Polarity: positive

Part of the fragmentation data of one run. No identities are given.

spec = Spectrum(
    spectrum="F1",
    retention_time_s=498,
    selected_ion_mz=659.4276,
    peakList=[(137.0956,4),(159.1133,4),(217.0816,4),(237.2218,8),(251.0251,6),(266.2498,14),(277.2153,5),(294.2445,9),(309.2609,5),(338.2580,4),(339.2585,5),(355.2618,7),(356.2660,9),(357.2769,9),(381.2566,12),(414.3014,8),(491.2795,4),(495.2604,11),(551.3288,6),(579.3345,4),(621.4475,13),(622.4482,5),(655.5052,5),(656.4909,34),(656.5520,4),(657.4226,8),(657.5023,41),(659.4271,100)]
)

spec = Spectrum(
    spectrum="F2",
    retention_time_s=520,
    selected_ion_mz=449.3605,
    peakList=[(97.1039,2),(137.0596,2),(139.0781,3),(151.0756,2),(165.0927,5),(187.0371,18),(404.3396,2),(447.2913,3),(449.3603,100)]
)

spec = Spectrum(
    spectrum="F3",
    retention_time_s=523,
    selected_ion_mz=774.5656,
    peakList=[(86.0602,8),(149.0456,8),(223.0645,32),(266.9990,10),(281.0522,17),(285.0112,19),(297.0828,6),(299.0638,29),(300.0651,6),(313.2747,78),(314.2781,20),(341.0181,13),(355.0713,100),(356.0722,30),(357.0703,13),(359.0289,26),(364.3219,54),(365.3279,15),(371.1044,32),(372.1062,9),(429.0902,21),(430.0920,9),(445.1195,11),(454.2938,13),(455.2984,6),(496.3085,12),(503.1087,6),(774.5693,10)]
)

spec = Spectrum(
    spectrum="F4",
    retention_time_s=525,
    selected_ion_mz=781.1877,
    peakList=[(223.0644,6),(224.0643,2),(225.0450,2),(267.0004,3),(281.0522,4),(282.0534,2),(283.0497,2),(285.0109,3),(286.0091,2),(299.0644,6),(300.0642,2),(301.0616,5),(341.0177,3),(342.0205,2),(343.0172,2),(355.0696,13),(356.0704,8),(357.0694,9),(358.0693,3),(359.0296,4),(360.0300,3),(361.0287,2),(371.0987,3),(372.1021,3),(373.1017,3),(430.0916,2),(431.0901,2),(781.1868,100)]
)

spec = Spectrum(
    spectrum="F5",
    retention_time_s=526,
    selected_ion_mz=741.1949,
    peakList=[(147.0665,35),(149.0461,59),(167.0560,19),(207.0337,12),(221.0863,30),(225.0453,26),(239.0960,26),(262.2532,39),(281.0531,58),(282.0537,19),(283.0488,16),(285.0091,18),(299.0625,100),(300.0636,23),(301.0671,12),(341.0171,37),(342.0211,14),(344.9793,23),(355.0707,30),(359.0294,45),(360.0283,22),(415.0344,26),(416.0393,18),(417.0319,13),(429.0881,14),(577.4823,17),(738.5612,12),(739.5449,16)]
)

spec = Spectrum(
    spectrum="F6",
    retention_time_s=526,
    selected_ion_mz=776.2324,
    peakList=[(73.0481,7),(86.0623,7),(137.0471,9),(149.0466,6),(223.0644,27),(225.0421,9),(267.0005,15),(281.0527,24),(285.0103,17),(299.0625,26),(300.0589,9),(313.2729,38),(341.0181,15),(342.0190,10),(355.0707,100),(356.0713,38),(357.0684,16),(359.0293,25),(360.0319,6),(364.3217,32),(365.3269,8),(371.0994,21),(372.1011,10),(373.1022,7),(429.0865,11),(430.0863,8),(496.3020,7),(774.5734,8)]
)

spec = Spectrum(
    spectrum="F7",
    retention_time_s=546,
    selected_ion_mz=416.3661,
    peakList=[(95.0858,1),(107.0499,1),(122.0730,3),(123.0807,4),(135.0805,1),(137.0614,1),(138.0688,1),(150.0681,21),(151.0760,100),(152.0810,14),(153.0844,2),(163.0764,2),(163.1133,1),(164.0836,3),(165.0921,1),(173.0960,1),(177.0926,7),(178.0954,2),(191.1079,21),(192.1118,3),(205.1222,3),(373.3115,1),(416.3662,29)]
)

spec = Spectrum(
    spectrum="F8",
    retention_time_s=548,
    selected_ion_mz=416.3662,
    peakList=[(122.0735,3),(123.0811,3),(135.0815,2),(137.0605,1),(150.0684,21),(151.0762,100),(152.0814,15),(153.0851,1),(163.0760,1),(163.1124,1),(164.0836,3),(165.0912,1),(177.0921,6),(191.1073,20),(192.1111,3),(205.1229,2),(416.3660,23)]
)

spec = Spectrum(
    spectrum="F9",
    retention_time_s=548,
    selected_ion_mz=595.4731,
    peakList=[(79.0566,9),(81.0700,8),(91.0548,6),(93.0708,29),(94.0749,6),(95.0855,13),(105.0706,7),(107.0861,14),(109.1039,9),(119.0871,13),(121.1019,25),(131.0863,10),(133.1009,9),(135.1173,21),(145.1005,11),(147.1174,11),(149.1308,9),(159.1183,7),(161.1341,11),(163.1477,10),(173.1335,6),(175.1471,8),(187.1484,6),(261.2223,14),(310.3128,16),(311.3091,5),(578.5909,5),(595.4731,100)]
)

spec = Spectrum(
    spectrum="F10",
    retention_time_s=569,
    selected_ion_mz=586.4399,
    peakList=[(95.0854,2),(107.0879,2),(119.0854,2),(121.1009,2),(265.2510,2),(282.1594,3),(306.1272,5),(306.2833,3),(324.2108,4),(362.1926,14),(363.1910,3),(393.9740,3),(418.2523,36),(419.2536,13),(427.2513,6),(455.9915,4),(474.3146,100),(475.3196,30),(475.9921,5),(476.3242,4),(494.0026,2),(530.3779,39),(531.3807,13),(532.3868,2),(558.0167,30),(559.0221,3),(583.5624,3),(586.4406,13)]
)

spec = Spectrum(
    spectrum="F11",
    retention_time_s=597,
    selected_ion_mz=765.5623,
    peakList=[(123.0432,2),(147.1188,1),(163.0414,2),(175.1366,2),(177.0560,6),(178.0609,1),(365.1574,1),(403.2816,19),(404.2847,3),(540.3579,1),(597.4883,7),(598.4918,2),(639.4946,4),(706.5404,3),(763.4299,10),(763.5995,6),(765.5667,100)]
)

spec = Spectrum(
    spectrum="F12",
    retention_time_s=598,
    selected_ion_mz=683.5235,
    peakList=[(125.0243,3),(135.1207,1),(137.1326,1),(175.1261,1),(341.2460,2),(370.3068,2),(401.2672,72),(402.1710,1),(402.2691,18),(403.2820,11),(404.2889,3),(421.2142,1),(438.2949,1),(447.3008,1),(496.3371,2),(513.2567,2),(613.4831,1),(623.5068,3),(624.5172,2),(680.5275,3),(681.4716,1),(681.5612,3),(683.5217,100)]
)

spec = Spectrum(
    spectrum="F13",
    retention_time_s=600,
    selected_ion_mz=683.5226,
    peakList=[(113.0607,1),(125.0217,5),(198.9802,1),(401.2673,88),(402.2707,26),(403.2833,7),(404.2856,1),(421.2085,1),(513.2584,3),(517.2847,1),(581.4893,1),(623.5018,2),(624.5105,1),(680.5317,3),(681.5446,2),(683.5228,100)]
)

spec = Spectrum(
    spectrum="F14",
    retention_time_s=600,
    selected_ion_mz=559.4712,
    peakList=[(95.0520,5),(107.0478,3),(117.0705,4),(121.0994,3),(165.1295,3),(175.1480,3),(184.8889,3),(195.0096,3),(205.1591,3),(216.9304,2),(226.9482,3),(277.2145,4),(277.2538,16),(284.8132,2),(301.2534,5),(305.2487,5),(384.1999,2),(547.3105,3),(556.3048,3),(556.5577,4),(556.8094,3),(557.3103,9),(557.5010,5),(557.6500,3),(557.9708,4),(559.4688,100)]
)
